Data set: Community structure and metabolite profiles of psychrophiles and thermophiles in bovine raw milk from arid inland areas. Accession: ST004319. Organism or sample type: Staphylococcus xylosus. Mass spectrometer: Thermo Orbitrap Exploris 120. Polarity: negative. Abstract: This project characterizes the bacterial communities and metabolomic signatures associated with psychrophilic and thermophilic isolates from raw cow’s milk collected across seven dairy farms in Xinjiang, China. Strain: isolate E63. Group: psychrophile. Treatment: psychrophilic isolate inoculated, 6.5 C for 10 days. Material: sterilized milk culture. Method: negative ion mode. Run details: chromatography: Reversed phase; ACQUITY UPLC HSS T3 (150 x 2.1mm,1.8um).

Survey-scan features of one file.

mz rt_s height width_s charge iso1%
690.373 420 3.3e5 2 - -
589.488 420 3.1e5 26 - -
577.416 420 2.2e5 5 - -
679.486 420 2.2e5 1 - -
930.550 420 3.2e5 26 - -
519.411 420 2.0e5 6 - -
580.341 421 7.7e5 2 1 37
419.321 421 7.3e5 2 1 26
461.098 421 4.2e5 31 1 40
545.426 421 3.2e5 2 - -
901.738 421 2.0e5 19 - -
323.154 421 1.1e6 3 1 21
497.280 421 4.4e5 5 1 47
683.639 421 3.8e5 39 - -
765.620 421 3.2e5 27 1 49
584.437 421 3.2e5 1 - -
648.493 421 2.7e5 2 - -
412.967 421 2.0e5 29 - -
114.934 421 2.1e6 2 - -
118.927 421 1.3e6 11 - -
646.474 421 6.0e5 3 - -
116.924 421 3.2e5 5 - -
433.263 421 2.4e5 5 - -
722.491 422 3.6e6 2 1 45
451.275 422 1.4e6 5 1 32
569.388 422 3.4e5 2 - -
610.424 422 3.0e5 2 - -
727.531 422 2.3e5 24 - -
609.421 422 4.6e5 3 - -
614.447 423 1.1e6 3 1 38
602.448 423 4.5e6 4 1 36
114.934 423 1.9e6 2 - -
455.267 423 3.4e5 3 - -
529.282 423 9.3e5 3 1 34
605.408 423 6.5e5 6 1 42
447.065 423 4.8e5 3 1 34
576.432 424 1.4e6 2 1 33
574.453 424 7.9e6 3 1 35
116.924 424 2.9e5 4 - -
618.479 424 2.0e7 3 1 41
604.464 424 4.2e6 2 1 36
118.927 424 1.6e6 2 - -
717.473 424 1.4e6 18 1 45
301.218 424 7.0e5 2 - -
719.487 424 4.8e5 26 - -
116.924 424 4.1e5 6 - -
369.244 425 3.9e6 2 1 23
588.431 425 5.2e5 2 - -
723.478 425 3.7e5 3 - -
493.071 425 2.8e5 2 - -
722.471 425 2.7e5 3 - -
886.755 425 2.2e5 26 - -
656.495 425 1.5e6 3 1 33
873.579 425 1.3e6 12 1 61
718.406 425 4.9e5 2 1 54
563.381 425 3.0e5 2 - -
637.435 425 2.7e5 5 - -
381.208 425 2.1e5 11 - -
630.479 425 1.2e7 2 1 39
591.432 425 7.1e6 2 1 40
736.506 425 5.2e5 2 1 55
691.357 425 2.3e5 2 - -
517.394 425 1.9e5 8 - -
114.934 425 2.5e6 4 - -
677.505 425 4.2e5 2 1 41
584.437 425 3.0e5 2 - -
586.453 426 3.6e6 3 1 34
674.510 426 8.2e5 3 - -
583.406 426 5.4e5 2 1 46
598.453 426 4.5e5 2 1 33
762.595 426 4.5e5 2 - -
682.438 426 3.0e5 2 - -
573.421 426 3.4e5 3 1 51
788.401 427 3.8e5 17 - -
806.625 427 1.1e6 3 1 38
575.397 427 4.6e5 5 1 42
648.494 427 3.6e5 3 - -
885.685 427 3.0e5 29 - -
875.581 427 2.7e5 11 - -
794.547 427 2.3e5 3 - -
649.493 427 4.3e5 4 1 40
632.457 427 3.7e5 2 1 36
433.336 428 7.9e6 2 1 30
299.260 428 4.1e5 6 - -
789.400 428 2.7e5 8 - -
423.328 428 1.1e7 5 1 33
644.495 428 4.5e6 3 1 35
695.499 428 3.5e6 5 1 47
767.429 428 2.8e6 5 1 51
118.927 428 1.6e6 3 - -
685.469 428 1.5e6 5 1 57
712.489 428 6.5e5 4 1 42
787.399 428 6.2e5 14 - -
842.512 428 5.3e5 3 1 47
785.395 428 4.8e5 6 1 58
674.482 428 2.3e5 4 - -
616.463 428 7.5e6 3 1 41
539.342 428 3.7e5 2 1 37
356.187 428 2.4e5 2 - -
716.389 428 2.3e5 3 - -
627.541 429 2.2e5 5 - -
533.426 429 9.8e6 2 1 39
660.490 429 1.7e6 3 1 40
531.410 429 1.4e6 3 1 36
295.265 429 7.4e5 5 1 21
408.219 429 6.3e5 6 1 25
592.435 429 5.1e5 2 - -
815.501 429 3.1e5 2 1 56
688.469 429 2.5e5 5 - -
459.353 430 5.9e5 6 - -
555.338 430 4.2e5 2 1 29
644.460 430 2.2e5 3 - -
118.927 431 1.8e6 5 - -
625.416 431 1.3e6 2 1 39
277.218 431 8.8e5 5 1 26
527.182 431 7.9e5 23 1 38
662.506 431 5.3e5 4 1 30
609.494 431 2.7e5 2 - -
871.669 431 2.1e5 12 - -
432.195 431 2.1e5 28 - -
598.453 431 3.6e5 3 1 50
679.486 431 2.0e5 2 - -
547.405 431 5.2e5 2 1 42
670.510 432 3.3e5 6 1 51
493.071 432 2.2e5 2 - -
325.218 432 1.8e6 3 1 25
600.468 432 3.6e6 2 1 34
634.473 432 4.1e5 2 1 42
535.384 432 3.2e5 2 - -
597.422 433 3.1e5 2 - -
545.425 433 2.9e5 2 - -
674.507 434 2.5e6 2 1 42
630.479 434 8.2e5 5 1 33
822.543 434 4.6e5 2 1 56
547.441 434 2.1e5 3 - -
399.276 434 2.0e5 2 - -
588.468 434 2.2e6 5 1 31
388.307 434 2.9e5 3 - -
167.038 434 2.6e5 3 - -
543.446 434 2.5e5 14 - -
239.060 434 1.9e7 3 - -
240.059 434 2.4e6 3 1 9
507.123 434 2.2e6 3 1 43
241.057 434 1.7e6 3 - -
573.421 434 8.1e5 3 1 30
497.094 434 7.9e5 3 1 41
225.026 434 6.5e5 3 - -
149.010 434 3.4e5 3 - -
223.029 435 6.3e6 3 - -
224.028 435 8.2e5 3 1 11
165.041 435 3.1e6 3 1 4
632.495 435 1.7e6 3 1 40
166.041 435 3.2e5 3 - -
114.934 435 3.1e6 10 - -
351.203 436 3.7e6 2 1 23
618.479 436 2.2e6 3 1 38
447.352 436 1.8e6 2 1 27
575.437 436 1.8e6 3 1 38
118.927 436 1.7e6 5 - -
305.198 436 1.4e6 3 1 19
531.410 436 2.7e5 2 - -
341.174 436 2.5e5 2 - -
363.203 436 7.9e6 3 1 21
313.079 436 2.3e6 5 1 22
317.198 436 1.5e6 3 1 20
656.162 436 9.8e5 5 - -
587.436 436 6.6e5 3 1 44
353.175 436 4.5e5 3 - -
116.924 436 4.2e5 4 - -
684.526 436 3.4e5 3 1 44
658.476 436 2.3e5 3 - -
355.228 436 5.5e5 3 - -
612.468 436 2.9e5 3 - -
401.234 437 2.9e5 3 - -
658.510 437 1.8e6 4 1 45
655.161 437 1.7e6 5 - -
657.160 437 6.7e5 5 1 49
791.500 437 8.3e5 3 - -
564.346 438 7.6e5 2 1 36
561.421 438 2.4e5 3 - -
297.048 438 2.3e5 6 - -
898.717 438 4.2e5 6 - -
674.484 438 2.5e5 9 - -
836.557 438 2.1e5 1 1 47
444.853 438 2.1e5 5 - -
227.202 438 1.3e6 3 1 19
792.504 438 3.9e5 3 - -
443.338 438 2.3e5 2 - -
522.412 438 2.0e5 2 - -
623.258 438 2.0e5 16 - -
519.410 439 1.4e7 2 1 34
559.478 439 9.7e5 2 1 38
795.460 439 5.9e5 5 1 52
723.530 439 4.8e5 5 1 48
642.479 439 4.6e5 3 1 38
713.501 439 3.1e5 5 - -
688.523 439 2.7e5 2 1 49
751.543 439 2.2e5 2 1 60
409.228 439 3.4e5 2 - -
435.848 439 2.7e5 8 - -
